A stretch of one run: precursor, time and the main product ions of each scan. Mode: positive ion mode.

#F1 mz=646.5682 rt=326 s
102.053|0.179 110.070|0.602
120.079|0.533 129.100|0.189
136.075|1.000 147.111|0.272
171.111|0.151 173.090|0.149
181.101|0.197 201.084|0.172
209.101|0.273 248.111|0.154
248.158|0.439 266.122|0.300
337.194|0.307 365.189|0.259
379.180|0.152 436.225|0.193
446.256|0.423 493.246|0.178
594.293|0.144 622.286|0.366

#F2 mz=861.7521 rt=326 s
110.070|0.509 120.079|0.294
129.100|0.175 147.111|0.200
181.104|0.242 209.101|0.288
230.147|0.120 248.158|0.415
266.121|0.175 282.142|0.111
337.194|0.466 365.189|0.464
366.191|0.105 408.231|0.190
428.244|0.120 436.225|0.411
446.255|0.492 447.257|0.135
622.286|0.133 786.039|0.111
786.378|0.104 861.753|1.000

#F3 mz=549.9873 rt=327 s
102.066|0.455 111.072|0.031
117.089|0.049 120.079|0.039
124.078|0.353 131.069|0.060
133.084|1.000 134.087|0.094
144.074|0.047 146.091|0.175
152.060|0.022 155.096|0.158
159.099|0.038 166.087|0.028
168.105|0.034 175.092|0.050
177.110|0.417 178.113|0.051
179.118|0.025 219.119|0.025
221.136|0.079 283.174|0.021

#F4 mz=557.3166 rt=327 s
102.066|0.353 111.072|0.064
117.088|0.055 124.079|0.384
131.067|0.053 133.084|1.000
134.088|0.089 144.075|0.287
146.091|0.247 155.097|0.084
166.088|0.174 168.105|0.072
175.093|0.054 177.110|0.639
178.113|0.073 188.101|0.060
221.135|0.121 349.177|0.091
393.203|0.083 437.229|0.078
481.253|0.102 525.282|0.114

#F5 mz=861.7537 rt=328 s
110.070|0.618 120.080|0.386
129.101|0.250 130.084|0.146
147.111|0.171 171.111|0.117
181.103|0.194 209.101|0.343
230.148|0.155 248.158|0.522
266.122|0.215 282.141|0.157
337.194|0.547 349.205|0.139
365.189|0.551 408.230|0.284
428.245|0.138 436.225|0.471
446.256|0.633 447.261|0.156
786.042|0.122 861.756|1.000

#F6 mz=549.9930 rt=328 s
102.066|0.648 103.071|0.039
111.070|0.127 113.059|0.043
117.090|0.084 120.078|0.048
124.080|0.323 131.069|0.058
133.085|1.000 134.088|0.079
137.036|0.039 144.075|0.098
146.092|0.205 155.097|0.233
159.097|0.048 166.088|0.062
175.095|0.050 177.111|0.432
178.114|0.070 196.082|0.046
199.123|0.045 221.135|0.114

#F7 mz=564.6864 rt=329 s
102.069|0.442 111.074|0.065
113.061|0.026 117.093|0.033
124.083|0.289 131.071|0.025
133.088|1.000 134.092|0.087
142.093|0.023 144.078|0.050
146.096|0.146 155.102|0.099
168.109|0.021 175.099|0.041
177.116|0.331 178.120|0.024
188.107|0.024 199.135|0.024
221.141|0.060

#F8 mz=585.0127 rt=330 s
102.069|0.253 124.082|0.195
133.088|1.000 134.091|0.080
137.065|0.135 138.035|0.080
144.079|0.440 146.097|0.113
155.102|0.082 166.093|0.401
168.110|0.086 174.074|0.092
177.115|0.793 188.106|0.221
210.121|0.122 221.141|0.204
233.074|0.076 277.106|0.068
437.243|0.081 481.270|0.079
525.296|0.073 569.327|0.098

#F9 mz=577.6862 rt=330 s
102.069|0.462 111.073|0.043
117.092|0.049 124.083|0.321
131.071|0.035 133.088|1.000
134.093|0.059 137.064|0.030
144.079|0.083 146.096|0.204
155.101|0.164 159.104|0.032
166.093|0.107 168.111|0.061
174.078|0.037 175.099|0.065
177.115|0.466 178.117|0.044
188.106|0.053 199.127|0.028
210.121|0.026 221.143|0.095

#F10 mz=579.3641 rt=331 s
102.070|0.566 111.075|0.048
113.064|0.033 115.078|0.025
117.093|0.049 124.084|0.333
131.072|0.065 133.089|1.000
134.092|0.059 142.092|0.025
144.080|0.062 146.097|0.192
155.102|0.141 159.105|0.043
166.093|0.026 168.109|0.072
175.100|0.040 177.117|0.396
178.119|0.034 188.106|0.033
209.108|0.024 221.144|0.081

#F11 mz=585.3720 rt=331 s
102.069|0.299 124.083|0.370
131.073|0.057 133.089|1.000
134.090|0.066 144.079|0.335
146.097|0.213 155.101|0.203
166.094|0.231 175.100|0.066
177.117|0.568 178.121|0.049
188.106|0.082 190.126|0.056
199.130|0.061 221.143|0.186
305.164|0.055 349.193|0.092
393.219|0.078 481.271|0.075
525.304|0.062 569.325|0.074

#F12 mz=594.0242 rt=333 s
102.067|0.472 111.072|0.056
113.061|0.026 115.075|0.033
117.091|0.039 120.079|0.048
124.080|0.379 131.067|0.034
133.086|1.000 134.089|0.084
144.077|0.073 146.093|0.163
155.099|0.183 166.090|0.032
168.107|0.050 175.097|0.048
177.113|0.419 178.116|0.056
188.103|0.032 199.124|0.043
221.139|0.082 265.164|0.035

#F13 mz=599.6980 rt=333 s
102.067|0.292 111.071|0.083
117.090|0.083 124.080|0.306
131.070|0.050 133.086|1.000
134.090|0.060 144.077|0.340
146.094|0.243 155.099|0.134
166.089|0.172 175.096|0.049
177.112|0.572 178.115|0.054
188.103|0.089 221.138|0.194
349.182|0.050 393.210|0.087
437.235|0.060 481.263|0.048
525.291|0.058 569.312|0.048

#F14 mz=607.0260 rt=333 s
102.067|0.214 124.080|0.148
133.086|1.000 137.061|0.118
144.077|0.640 152.057|0.085
155.098|0.076 166.090|0.410
168.105|0.071 174.072|0.097
175.098|0.087 177.112|0.656
178.117|0.094 188.104|0.196
210.117|0.220 221.140|0.243
232.129|0.081 265.164|0.082
287.144|0.069 331.174|0.091
375.199|0.076 437.234|0.070

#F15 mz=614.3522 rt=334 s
102.066|0.197 124.081|0.122
133.086|1.000 138.032|0.097
144.077|0.700 146.093|0.158
155.097|0.143 166.090|0.339
174.070|0.086 177.112|0.658
178.114|0.147 182.059|0.089
188.103|0.275 199.094|0.089
210.118|0.210 221.138|0.248
232.129|0.143 254.142|0.090
349.184|0.088 375.196|0.120
437.239|0.098 481.264|0.093

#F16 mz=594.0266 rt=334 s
102.067|0.467 111.073|0.070
113.060|0.054 117.090|0.046
124.080|0.264 131.069|0.039
133.085|1.000 134.089|0.052
144.073|0.058 146.093|0.258
155.100|0.202 168.108|0.136
175.096|0.084 177.112|0.314
195.088|0.033 210.117|0.044
217.131|0.043 221.139|0.078
247.108|0.045 251.082|0.043
277.091|0.044 437.234|0.032

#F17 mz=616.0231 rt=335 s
102.067|0.310 124.080|0.313
131.070|0.066 133.086|1.000
134.090|0.071 144.077|0.308
146.093|0.232 155.099|0.174
166.090|0.232 168.106|0.079
175.094|0.047 177.112|0.523
188.103|0.101 199.125|0.079
221.140|0.159 349.183|0.062
393.210|0.060 437.235|0.064
481.261|0.072 613.336|0.043
614.004|0.051 614.339|0.097

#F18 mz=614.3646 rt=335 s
102.067|0.265 117.090|0.060
124.080|0.302 131.071|0.053
133.086|1.000 134.088|0.070
144.077|0.238 146.093|0.190
155.098|0.103 166.089|0.154
168.106|0.072 177.112|0.702
178.115|0.084 188.102|0.109
199.124|0.057 210.115|0.057
221.138|0.130 265.163|0.059
331.176|0.051 393.210|0.089
437.232|0.071 481.260|0.072

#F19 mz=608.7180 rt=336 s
102.070|0.555 111.076|0.052
115.080|0.067 120.083|0.066
124.084|0.316 131.072|0.063
133.089|1.000 134.092|0.078
136.081|0.031 144.080|0.052
146.097|0.322 155.102|0.196
159.103|0.045 166.094|0.059
168.109|0.045 175.102|0.048
177.117|0.459 178.121|0.096
209.109|0.036 221.144|0.108
265.173|0.037 283.176|0.032

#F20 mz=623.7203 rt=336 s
102.069|0.063 124.084|0.051
133.089|0.146 146.097|0.025
155.103|0.021 177.117|0.085
393.982|0.032 456.000|0.031
476.007|0.030 478.002|0.052
540.020|0.123 558.031|0.050
622.046|1.000

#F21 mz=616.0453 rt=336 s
102.069|0.323 110.072|0.086
113.062|0.073 120.085|0.163
124.083|0.380 133.089|1.000
134.093|0.122 144.081|0.327
146.098|0.107 155.101|0.182
166.095|0.178 168.111|0.122
177.117|0.656 178.121|0.076
188.107|0.144 199.100|0.086
199.130|0.080 221.142|0.251
349.192|0.127 481.269|0.102
569.327|0.082 614.353|0.129

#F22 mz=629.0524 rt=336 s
102.069|0.341 120.083|0.062
124.084|0.249 131.073|0.092
133.089|1.000 134.092|0.057
144.080|0.298 146.097|0.215
155.102|0.179 166.094|0.258
168.111|0.060 175.101|0.064
177.117|0.863 188.109|0.130
190.126|0.073 221.144|0.245
349.192|0.074 393.221|0.063
437.248|0.079 481.272|0.083
569.329|0.074 613.359|0.065

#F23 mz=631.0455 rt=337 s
102.070|0.322 124.083|0.322
133.090|1.000 134.093|0.070
144.080|0.388 146.098|0.275
155.102|0.141 166.094|0.251
175.101|0.075 177.117|0.616
188.107|0.090 210.122|0.072
221.144|0.160 349.193|0.053
393.220|0.083 437.248|0.066
481.276|0.066 525.302|0.053
569.325|0.053 613.358|0.061
629.032|0.088 631.038|0.211

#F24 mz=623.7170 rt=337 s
102.068|0.038 124.081|0.021
133.087|0.064 177.114|0.028
393.973|0.029 415.977|0.021
455.991|0.027 475.998|0.033
477.994|0.057 540.011|0.127
558.021|0.038 622.035|1.000

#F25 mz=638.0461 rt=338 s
102.068|0.419 111.074|0.069
113.061|0.054 115.075|0.042
117.092|0.065 124.081|0.346
131.070|0.092 133.087|1.000
134.091|0.095 144.078|0.085
146.095|0.226 155.100|0.298
159.102|0.039 166.092|0.057
168.109|0.053 175.098|0.067
177.114|0.589 178.118|0.071
188.105|0.062 199.127|0.050
210.116|0.045 221.140|0.102

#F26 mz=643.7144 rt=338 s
102.068|0.268 110.072|0.098
120.081|0.085 124.081|0.290
133.087|1.000 134.090|0.072
136.076|0.128 144.078|0.305
146.095|0.209 155.100|0.154
166.092|0.222 168.108|0.071
175.097|0.063 177.114|0.516
188.105|0.073 190.123|0.071
199.125|0.067 221.141|0.246
248.163|0.081 437.245|0.074
446.264|0.073 481.264|0.065

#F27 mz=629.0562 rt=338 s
102.068|0.419 103.038|0.108
110.072|0.109 120.082|0.311
124.083|0.312 129.103|0.125
133.087|1.000 134.088|0.128
136.077|0.178 144.078|0.238
146.098|0.142 166.091|0.237
168.107|0.109 175.103|0.087
177.113|0.647 188.106|0.105
199.099|0.101 210.115|0.206
221.139|0.310 238.122|0.100
349.185|0.082 481.270|0.144

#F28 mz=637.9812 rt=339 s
102.055|0.642 111.060|0.090
113.048|0.035 117.077|0.043
124.066|0.318 131.054|0.045
133.071|1.000 134.074|0.072
142.076|0.034 144.061|0.058
146.076|0.242 155.081|0.218
159.081|0.054 166.074|0.053
168.088|0.083 175.076|0.053
177.092|0.591 178.095|0.053
188.081|0.035 201.091|0.040
221.114|0.082 222.119|0.040

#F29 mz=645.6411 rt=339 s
102.056|0.414 110.058|0.438
120.067|0.269 124.067|0.526
129.088|0.372 133.070|1.000
136.061|0.692 144.061|0.431
146.076|0.346 155.080|0.196
166.071|0.281 177.092|0.631
188.082|0.210 209.079|0.164
221.115|0.226 248.133|0.244
266.096|0.171 337.158|0.161
365.151|0.209 446.209|0.314
622.220|0.253 623.221|0.165

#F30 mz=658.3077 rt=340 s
102.055|0.307 117.078|0.066
124.066|0.224 131.053|0.095
133.071|1.000 134.074|0.075
144.061|0.444 146.077|0.226
155.082|0.146 166.071|0.293
168.088|0.102 175.076|0.068
177.093|0.644 178.094|0.063
188.081|0.131 199.102|0.075
221.115|0.175 265.134|0.074
393.165|0.081 437.187|0.074
481.208|0.091 525.224|0.061

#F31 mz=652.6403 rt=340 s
89.047|0.028 102.055|0.431
111.061|0.076 115.062|0.034
117.077|0.042 124.067|0.312
129.087|0.029 131.056|0.052
133.071|1.000 134.074|0.048
144.061|0.089 146.076|0.229
155.081|0.137 166.070|0.041
168.088|0.036 175.077|0.061
177.093|0.491 178.095|0.049
187.124|0.041 188.082|0.043
199.103|0.054 221.114|0.073

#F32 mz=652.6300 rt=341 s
102.052|0.445 110.055|0.080
111.056|0.086 115.058|0.035
117.073|0.068 120.064|0.035
124.062|0.425 129.084|0.054
131.051|0.069 133.066|1.000
134.070|0.093 144.055|0.070
146.072|0.268 155.076|0.205
168.081|0.081 175.070|0.087
177.085|0.500 178.090|0.053
187.117|0.103 188.077|0.045
199.094|0.044 221.107|0.087

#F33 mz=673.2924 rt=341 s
102.051|0.360 113.042|0.053
117.074|0.054 124.062|0.252
131.050|0.070 133.066|1.000
144.056|0.362 146.071|0.195
155.077|0.139 166.065|0.280
168.082|0.085 177.086|0.716
178.091|0.069 188.074|0.180
199.064|0.058 210.085|0.081
221.106|0.200 232.096|0.071
349.131|0.052 437.171|0.062
481.192|0.064 613.243|0.056

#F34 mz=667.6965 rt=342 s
102.061|0.449 111.066|0.068
113.052|0.054 117.083|0.047
124.073|0.404 129.094|0.044
131.062|0.046 132.071|0.025
133.078|1.000 134.081|0.078
144.069|0.076 146.084|0.219
155.090|0.185 159.089|0.026
166.080|0.060 168.095|0.056
175.086|0.072 177.101|0.479
188.090|0.039 190.112|0.040
199.111|0.056 221.125|0.063

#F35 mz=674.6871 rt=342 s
102.061|0.350 117.083|0.060
124.073|0.330 131.063|0.081
133.077|1.000 134.079|0.088
144.069|0.429 146.085|0.181
155.090|0.160 166.079|0.213
168.097|0.102 175.086|0.058
177.101|0.608 178.105|0.066
188.090|0.158 199.116|0.101
210.103|0.066 221.125|0.134
393.185|0.080 479.207|0.067
481.232|0.063 507.247|0.058

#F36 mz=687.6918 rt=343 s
102.060|0.314 117.083|0.074
124.072|0.272 133.078|1.000
134.082|0.064 144.068|0.518
146.084|0.218 155.090|0.131
166.080|0.260 168.096|0.075
177.101|0.699 178.103|0.082
188.091|0.181 190.110|0.093
199.115|0.060 210.102|0.087
221.124|0.216 232.114|0.074
265.147|0.063 437.210|0.065
481.233|0.056 613.304|0.050

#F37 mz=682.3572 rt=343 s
102.061|0.406 110.066|0.034
111.066|0.063 113.054|0.053
117.084|0.058 124.072|0.318
131.060|0.098 133.077|1.000
134.080|0.091 144.068|0.089
146.084|0.220 155.090|0.215
157.076|0.036 166.080|0.056
168.097|0.078 175.085|0.057
177.101|0.568 178.105|0.069
188.092|0.070 199.111|0.056
221.123|0.168 265.148|0.049

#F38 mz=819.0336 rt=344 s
110.067|0.268 120.076|0.330
171.106|0.302 181.098|0.099
185.085|0.079 199.100|0.464
203.095|0.125 209.096|0.116
221.104|0.221 266.115|0.073
282.133|0.197 300.145|0.210
318.154|1.000 319.157|0.172
337.185|0.238 365.178|0.196
366.183|0.061 408.219|0.103
436.214|0.135 465.218|0.129
493.232|0.069 622.272|0.095

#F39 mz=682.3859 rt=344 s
102.064|0.359 111.069|0.080
113.055|0.061 117.087|0.067
120.076|0.044 124.076|0.265
129.097|0.079 131.067|0.048
133.080|1.000 144.071|0.127
146.088|0.158 155.094|0.176
159.092|0.047 166.082|0.061
168.098|0.059 175.088|0.050
177.106|0.462 178.111|0.093
188.093|0.065 199.117|0.044
219.117|0.050 221.132|0.123

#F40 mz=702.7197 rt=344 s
102.064|0.231 124.075|0.247
129.098|0.074 131.064|0.067
133.081|1.000 134.083|0.097
136.068|0.065 144.071|0.604
146.087|0.282 155.093|0.217
166.083|0.290 168.100|0.139
175.089|0.078 177.105|0.715
178.109|0.070 188.097|0.220
210.108|0.145 221.130|0.268
232.122|0.094 265.154|0.138
309.175|0.065 375.184|0.081

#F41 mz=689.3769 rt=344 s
102.064|0.202 110.067|0.089
124.075|0.361 129.098|0.188
131.063|0.119 133.081|1.000
136.071|0.109 144.071|0.611
146.088|0.245 155.095|0.175
166.083|0.359 168.099|0.149
173.123|0.121 175.089|0.142
177.107|0.823 178.109|0.103
188.091|0.128 199.112|0.109
210.109|0.151 221.130|0.281
227.110|0.083 687.689|0.108

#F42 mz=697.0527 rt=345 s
102.063|0.495 111.070|0.051
113.055|0.044 115.069|0.062
117.086|0.084 120.077|0.045
124.075|0.377 131.064|0.080
133.081|1.000 134.085|0.068
136.069|0.045 144.071|0.103
146.087|0.235 155.093|0.278
159.093|0.050 166.083|0.076
175.087|0.067 177.105|0.539
178.108|0.053 188.096|0.054
199.117|0.075 221.130|0.137

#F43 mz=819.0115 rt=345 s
110.064|0.244 120.073|0.333
171.102|0.264 181.094|0.084
185.080|0.067 199.095|0.475
203.089|0.077 209.090|0.131
217.115|0.059 221.099|0.198
231.082|0.065 266.108|0.061
282.126|0.201 300.136|0.193
318.145|1.000 319.148|0.160
337.177|0.215 365.170|0.203
408.206|0.116 436.200|0.170
465.205|0.143 622.253|0.076

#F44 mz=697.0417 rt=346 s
102.061|0.462 110.062|0.060
111.066|0.052 115.066|0.100
117.085|0.076 120.072|0.069
124.072|0.265 129.092|0.126
133.077|1.000 134.080|0.084
144.068|0.127 146.084|0.253
155.088|0.213 159.087|0.062
168.096|0.075 177.101|0.607
188.088|0.053 199.112|0.070
209.087|0.074 221.124|0.162
226.145|0.068 265.147|0.059

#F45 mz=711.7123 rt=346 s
102.060|0.359 115.068|0.038
124.072|0.270 129.093|0.042
131.060|0.062 133.077|1.000
134.081|0.054 144.067|0.102
146.083|0.255 155.089|0.182
159.091|0.045 166.079|0.103
168.096|0.067 175.083|0.086
177.101|0.563 178.104|0.055
188.091|0.083 199.112|0.094
210.102|0.042 221.124|0.090
232.115|0.037 265.150|0.047

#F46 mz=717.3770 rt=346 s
102.060|0.227 117.083|0.062
120.072|0.097 124.072|0.171
131.060|0.070 133.077|1.000
144.067|0.379 146.084|0.193
155.088|0.206 159.081|0.067
166.079|0.227 168.094|0.105
177.101|0.620 188.091|0.188
190.109|0.071 199.114|0.111
210.103|0.085 221.123|0.212
349.159|0.064 437.204|0.092
525.247|0.062 613.296|0.080

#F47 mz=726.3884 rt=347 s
102.060|0.320 111.067|0.043
113.052|0.036 117.083|0.049
124.073|0.341 131.062|0.079
133.077|1.000 134.082|0.060
144.068|0.070 146.084|0.211
155.089|0.227 159.087|0.035
166.078|0.145 168.096|0.113
175.085|0.060 177.101|0.412
188.090|0.079 199.113|0.080
210.103|0.040 221.125|0.123
222.127|0.037 265.147|0.038

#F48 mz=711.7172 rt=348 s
102.060|0.574 110.062|0.127
120.073|0.213 124.073|0.408
129.093|0.219 130.057|0.087
131.061|0.081 133.077|1.000
134.080|0.169 136.067|0.174
144.069|0.111 146.083|0.313
155.090|0.161 159.084|0.082
166.080|0.111 168.094|0.161
171.107|0.083 175.084|0.097
177.101|0.521 178.104|0.091
219.102|0.112 221.124|0.193

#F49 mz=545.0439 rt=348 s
102.061|0.596 111.067|0.072
113.053|0.064 115.067|0.074
117.083|0.074 124.073|0.421
131.061|0.045 133.077|1.000
134.080|0.063 138.023|0.069
139.044|0.037 144.069|0.047
146.083|0.217 155.090|0.168
166.080|0.065 168.095|0.034
174.061|0.073 175.085|0.051
177.100|0.611 178.103|0.056
188.088|0.042 221.124|0.039

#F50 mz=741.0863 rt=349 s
102.062|0.314 110.067|0.070
113.057|0.043 117.086|0.054
120.076|0.059 124.075|0.309
129.097|0.062 131.066|0.045
133.080|1.000 134.084|0.077
144.072|0.088 146.088|0.240
155.094|0.138 166.084|0.081
168.098|0.056 175.091|0.054
177.106|0.464 178.109|0.049
188.096|0.081 199.116|0.043
221.132|0.121 232.124|0.066

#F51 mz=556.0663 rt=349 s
102.063|0.645 111.069|0.081
115.071|0.043 117.086|0.088
124.076|0.447 131.063|0.066
133.081|1.000 134.084|0.072
144.072|0.072 146.089|0.227
152.053|0.035 155.094|0.150
159.097|0.039 166.084|0.076
168.099|0.055 175.087|0.068
177.105|0.464 178.109|0.095
196.073|0.048 221.133|0.114
277.079|0.042 283.164|0.040

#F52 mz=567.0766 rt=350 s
102.064|0.520 111.070|0.046
113.057|0.042 117.088|0.055
124.076|0.295 131.064|0.041
133.082|1.000 134.085|0.061
137.054|0.038 144.072|0.090
146.089|0.214 152.054|0.039
155.095|0.165 157.082|0.029
166.085|0.039 168.100|0.064
174.069|0.042 175.090|0.040
177.107|0.384 178.112|0.040
188.098|0.035 221.132|0.091

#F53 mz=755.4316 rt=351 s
102.063|0.356 110.068|0.115
111.068|0.080 117.088|0.094
120.079|0.069 124.076|0.357
129.097|0.107 133.082|1.000
134.085|0.085 144.074|0.070
146.089|0.269 155.094|0.222
166.084|0.103 168.101|0.127
177.107|0.541 178.111|0.096
188.097|0.084 199.117|0.081
201.118|0.076 221.134|0.147
265.156|0.083 309.177|0.076

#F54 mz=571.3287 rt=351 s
102.064|0.666 111.069|0.066
115.072|0.056 117.087|0.059
124.077|0.355 131.063|0.097
133.082|1.000 134.085|0.084
144.073|0.278 146.090|0.252
147.039|0.059 155.094|0.092
166.085|0.114 168.101|0.131
174.068|0.080 177.107|0.474
188.097|0.093 190.117|0.097
221.132|0.146 437.220|0.068
525.270|0.054 569.295|0.078

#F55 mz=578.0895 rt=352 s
102.065|0.571 111.070|0.048
113.056|0.040 117.088|0.080
124.078|0.464 131.068|0.050
133.083|1.000 134.087|0.079
144.074|0.056 146.089|0.195
155.096|0.215 159.097|0.041
166.087|0.061 168.103|0.063
175.091|0.057 177.109|0.621
178.113|0.053 190.118|0.037
199.123|0.047 221.134|0.112
265.162|0.034 437.229|0.029

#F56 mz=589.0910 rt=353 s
89.056|0.038 102.065|0.592
111.070|0.067 115.073|0.053
117.088|0.061 124.077|0.418
131.066|0.070 133.082|1.000
134.086|0.069 144.072|0.055
146.091|0.194 155.095|0.179
159.099|0.062 166.086|0.045
168.102|0.054 175.092|0.065
177.108|0.427 178.109|0.042
199.120|0.032 221.132|0.061
265.160|0.036 481.249|0.039

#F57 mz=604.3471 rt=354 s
102.065|0.453 111.069|0.053
113.057|0.053 117.088|0.062
124.077|0.392 131.066|0.073
133.082|1.000 134.086|0.083
144.073|0.245 146.089|0.301
155.095|0.201 166.086|0.161
168.102|0.087 175.091|0.065
177.107|0.643 178.109|0.068
188.098|0.113 221.132|0.147
349.171|0.054 393.197|0.059
437.228|0.055 525.271|0.052

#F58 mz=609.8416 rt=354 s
102.064|0.476 111.070|0.045
113.056|0.050 117.087|0.047
124.077|0.417 131.064|0.057
133.082|1.000 134.086|0.072
144.072|0.147 146.090|0.306
152.054|0.033 155.094|0.170
159.098|0.049 166.085|0.076
168.101|0.082 175.090|0.046
177.108|0.563 178.111|0.045
188.099|0.059 190.117|0.039
199.119|0.034 221.131|0.116

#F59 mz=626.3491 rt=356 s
102.062|0.427 117.086|0.077
124.074|0.384 131.062|0.057
133.079|1.000 134.083|0.065
144.069|0.249 146.086|0.304
155.092|0.168 166.081|0.102
168.098|0.108 175.085|0.057
177.103|0.672 178.106|0.072
188.094|0.056 190.110|0.070
199.117|0.065 221.127|0.176
437.214|0.067 481.237|0.056
623.000|0.224 624.003|0.096

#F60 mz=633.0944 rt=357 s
102.062|0.439 111.067|0.039
113.054|0.027 115.068|0.037
117.084|0.046 124.074|0.353
131.062|0.056 133.080|1.000
134.083|0.074 144.069|0.076
146.086|0.257 155.091|0.219
166.082|0.073 168.098|0.081
175.086|0.057 177.104|0.484
178.107|0.048 188.094|0.039
190.111|0.028 199.114|0.047
221.127|0.091 265.152|0.035

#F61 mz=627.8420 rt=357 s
102.062|0.514 117.086|0.058
124.074|0.401 131.063|0.089
133.079|1.000 134.082|0.094
144.069|0.225 146.087|0.336
155.091|0.185 166.081|0.105
168.099|0.101 175.086|0.088
177.104|0.608 188.093|0.132
190.110|0.057 221.127|0.136
265.150|0.058 349.165|0.049
393.190|0.068 481.235|0.078
525.259|0.052 569.288|0.057

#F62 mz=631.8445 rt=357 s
102.062|0.547 111.067|0.050
113.054|0.044 115.069|0.032
117.085|0.067 124.074|0.404
131.063|0.062 133.079|1.000
134.082|0.056 144.069|0.043
146.086|0.324 155.091|0.208
159.093|0.028 166.082|0.047
168.099|0.073 175.087|0.076
177.103|0.540 178.106|0.050
188.093|0.038 190.111|0.027
199.117|0.023 221.128|0.092

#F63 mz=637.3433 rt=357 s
102.062|0.446 111.066|0.046
117.085|0.062 124.074|0.435
131.063|0.077 133.079|1.000
134.083|0.060 144.069|0.180
146.086|0.331 155.090|0.192
166.082|0.103 168.099|0.099
175.087|0.061 177.103|0.666
178.107|0.048 188.094|0.085
190.108|0.057 199.114|0.061
221.128|0.135 437.214|0.064
481.240|0.056 525.260|0.054

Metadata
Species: Homo sapiens
Mass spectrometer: maXis
Material: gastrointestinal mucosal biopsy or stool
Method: aqueous extract, maXis
Title: Human dataset
Keywords: Human, Gastrointestinal tract
MassIVE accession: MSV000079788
